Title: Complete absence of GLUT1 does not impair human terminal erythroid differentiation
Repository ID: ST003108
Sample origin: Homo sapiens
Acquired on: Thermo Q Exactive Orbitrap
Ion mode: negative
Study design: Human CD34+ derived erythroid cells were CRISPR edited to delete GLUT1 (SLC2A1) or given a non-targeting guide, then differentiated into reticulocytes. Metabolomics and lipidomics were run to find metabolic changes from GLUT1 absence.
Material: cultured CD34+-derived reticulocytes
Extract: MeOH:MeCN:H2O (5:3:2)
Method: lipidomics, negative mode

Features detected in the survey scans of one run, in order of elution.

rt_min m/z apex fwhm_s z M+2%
2.90 241.144 4.3e4 5 - -
2.90 221.154 4.3e4 13 - -
2.90 453.169 4.2e4 31 - -
2.90 756.483 4.1e4 8 - -
2.90 585.529 4.0e4 13 - -
2.90 864.590 3.9e4 8 - -
2.90 231.087 3.7e4 6 - -
2.90 172.141 3.1e4 29 - -
2.90 225.926 2.8e4 13 - -
2.92 463.380 1.4e5 4 - -
2.92 870.550 1.1e5 11 1 -
2.92 899.530 1.0e5 8 - -
2.92 967.195 8.9e4 4 - -
2.92 840.539 6.9e4 11 - -
2.92 848.509 5.3e4 5 - -
2.92 557.421 5.3e4 3 - -
2.92 838.523 4.7e4 9 - -
2.92 758.498 4.6e4 12 - -
2.92 395.353 4.0e4 6 - -
2.92 197.092 3.7e4 29 - -
2.92 243.160 3.5e4 20 - -
2.92 825.549 3.3e4 12 - -
2.92 215.128 3.3e4 16 - -
2.92 161.044 3.2e4 6 - -
2.92 245.103 3.1e4 5 - -
2.92 221.081 3.0e4 8 - -
2.92 141.066 2.9e4 26 - -
2.93 916.592 2.0e5 15 1 -
2.93 706.467 1.9e5 4 - -
2.93 573.416 1.9e5 2 - -
2.93 802.523 1.3e5 4 1 -
2.93 850.524 1.2e5 10 1 -
2.93 727.443 1.1e5 3 - -
2.93 529.390 1.0e5 5 - -
2.93 927.533 9.4e4 3 - -
2.93 1066.613 8.7e4 3 - -
2.93 417.338 7.3e4 2 - -
2.93 842.556 7.2e4 11 1 -
2.93 199.097 5.5e4 5 - -
2.93 583.382 3.1e4 8 - -
2.93 197.129 2.7e4 22 - -
2.94 925.520 1.7e5 2 1 -
2.94 860.565 1.5e5 6 1 -
2.94 818.555 1.3e5 9 - -
2.94 863.585 1.1e5 10 - -
2.94 462.257 8.5e4 3 - -
2.94 899.584 3.5e4 6 - -
2.94 477.213 2.9e4 14 - -
2.95 677.434 1.7e5 2 1 -
2.95 1033.664 8.6e4 3 1 -
2.95 1149.691 7.8e4 2 - -
2.95 479.374 7.5e4 2 - -
2.95 383.353 7.0e4 5 - -
2.95 714.472 6.3e4 7 - -
2.95 474.363 5.1e4 2 - -
2.95 740.488 4.6e4 14 - -
2.95 914.578 1.1e5 9 1 -
2.95 310.275 8.5e4 2 - -
2.95 944.624 5.8e4 11 1 -
2.95 495.442 5.4e4 4 - -
2.95 792.493 3.7e4 2 - -
2.95 190.098 2.2e4 7 - -
2.96 879.569 1.3e5 4 - -
2.96 913.585 1.2e5 2 - -
2.96 958.601 7.2e4 3 1 -
2.96 898.582 6.7e4 11 - -
2.96 749.546 6.1e4 3 1 -
2.96 219.977 2.7e4 8 - -
2.96 519.297 2.3e4 6 - -
2.97 511.274 1.6e5 2 - -
2.97 852.540 1.5e5 9 1 -
2.97 664.456 1.1e5 3 1 -
2.97 611.432 7.2e4 3 - -
2.97 638.440 5.1e4 2 - -
2.97 906.499 4.3e4 4 - -
2.97 166.039 4.0e4 3 - -
2.97 804.572 3.9e4 6 - -
2.97 314.078 3.6e4 4 - -
2.97 823.532 2.3e4 5 - -
2.99 555.406 1.9e5 3 1 -
2.99 800.544 1.7e5 8 1 -
2.99 465.431 1.3e5 4 1 -
2.99 607.422 8.8e4 2 - -
2.99 812.545 7.5e4 8 - -
2.99 951.537 6.5e4 2 - -
2.99 543.406 5.3e4 3 - -
2.99 776.490 3.9e4 2 - -
2.99 820.569 3.7e4 5 - -
2.99 770.535 3.2e4 6 - -
2.99 171.065 2.1e4 9 - -
2.99 854.555 1.8e5 6 1 -
2.99 335.296 1.1e5 3 - -
2.99 900.598 9.7e4 16 - -
2.99 775.562 7.8e4 3 - -
2.99 774.529 7.6e4 5 1 -
2.99 795.933 6.5e4 2 2 -
2.99 802.499 3.0e4 5 - -
3.00 728.487 1.1e5 3 1 -
3.00 835.545 1.1e5 5 1 -
3.00 933.571 5.1e4 2 - -
3.00 841.504 4.3e4 6 - -
3.00 935.588 4.2e4 2 - -
3.00 168.988 4.0e4 29 - -
3.00 804.482 3.4e4 2 - -
3.00 186.157 3.3e4 15 - -
3.01 799.533 9.8e4 14 - -
3.01 992.681 8.4e4 5 1 -
3.01 569.422 7.3e4 4 1 -
3.01 241.144 2.1e4 5 - -
3.02 1089.562 1.6e5 2 1 -
3.02 817.504 9.7e4 3 1 -
3.02 845.574 4.7e4 15 - -
3.02 678.473 4.2e4 3 - -
3.02 833.532 4.2e4 4 - -
3.03 854.498 1.7e5 3 1 -
3.03 329.288 1.6e5 17 1 -
3.03 902.613 1.4e5 8 1 -
3.03 325.311 1.4e5 4 1 -
3.03 793.503 1.4e5 5 1 -
3.03 752.488 1.2e5 4 1 -
3.03 757.916 8.9e4 2 2 -
3.03 461.364 7.1e4 3 - -
3.03 375.294 5.2e4 12 - -
3.03 883.655 4.5e4 4 1 -
3.03 927.534 3.9e4 2 - -
3.03 829.581 3.0e4 9 - -
3.03 286.166 2.8e4 11 - -
3.03 165.836 2.2e4 5 - -
3.03 208.950 2.1e4 4 - -
3.03 257.103 1.9e4 3 - -
3.03 846.587 1.8e5 7 1 18
3.03 814.561 7.9e4 6 - -
3.03 323.295 5.0e4 8 - -
3.05 485.364 9.8e4 2 1 -
3.05 1151.707 9.6e4 2 1 -
3.05 581.422 9.5e4 3 - -
3.05 844.571 8.7e4 14 - -
3.05 634.445 6.4e4 2 - -
3.05 361.311 6.0e4 2 - -
3.05 780.483 5.4e4 2 - -
3.05 711.457 5.2e4 2 1 -
3.05 657.495 3.0e4 2 - -
3.05 219.875 2.2e4 3 - -
3.05 1050.616 8.9e4 3 1 -
3.05 743.485 8.3e4 2 1 -
3.05 396.348 7.1e4 2 - -
3.05 623.308 6.8e4 2 - -
3.05 443.247 4.1e4 2 - -
3.06 824.509 1.5e5 3 1 -
3.06 779.507 1.1e5 10 - -
3.06 557.421 1.1e5 2 1 -
3.06 624.461 9.5e4 2 - -
3.06 867.519 5.8e4 3 1 -
3.06 881.521 5.0e4 4 - -
3.06 198.113 2.5e4 6 - -
3.07 578.420 4.0e4 2 - -
3.07 255.222 2.6e4 6 - -
3.08 880.571 1.5e5 3 1 -
3.08 843.519 1.4e5 4 1 -
3.08 742.503 6.8e4 5 - -
3.08 818.590 6.7e4 6 1 -
3.08 325.078 6.0e4 4 - -
3.08 756.482 5.1e4 4 - -
3.08 948.593 3.8e4 3 - -
3.09 882.587 1.5e5 11 1 -
3.09 732.518 1.4e5 3 - -
3.09 842.591 1.1e5 6 1 -
3.09 736.492 9.0e4 7 1 -
3.09 393.299 7.1e4 2 - -
3.09 804.518 6.6e4 10 1 -
3.09 585.453 6.3e4 2 - -
3.09 976.580 5.4e4 3 1 -
3.09 391.305 5.0e4 11 - -
3.09 828.576 4.5e4 11 - -
3.09 907.537 3.5e4 2 - -
3.09 820.605 3.3e4 3 - -
3.09 787.571 3.2e4 5 - -
3.09 153.867 2.8e4 7 - -
3.10 777.577 1.6e5 4 1 -
3.10 580.339 1.2e5 2 - -
3.10 961.605 1.1e5 3 - -
3.10 937.583 1.1e5 2 - -
3.10 732.482 6.7e4 2 - -
3.10 595.437 6.2e4 2 - -
3.10 863.577 6.1e4 5 - -
3.10 844.606 5.6e4 8 - -
3.10 785.553 3.8e4 12 - -
3.10 809.553 3.7e4 7 - -
3.10 810.564 3.7e4 8 - -
3.10 166.039 3.6e4 7 - -
3.10 909.606 3.4e4 3 - -
3.10 830.591 3.4e4 5 - -
3.10 314.078 2.9e4 6 - -
3.11 788.523 1.4e5 8 1 -
3.11 757.552 5.7e4 4 - -
3.11 882.525 5.1e4 5 - -
3.11 726.508 4.9e4 6 - -
3.11 1010.586 3.9e4 3 - -
3.11 557.457 2.5e4 4 - -
3.11 155.864 2.3e4 4 - -
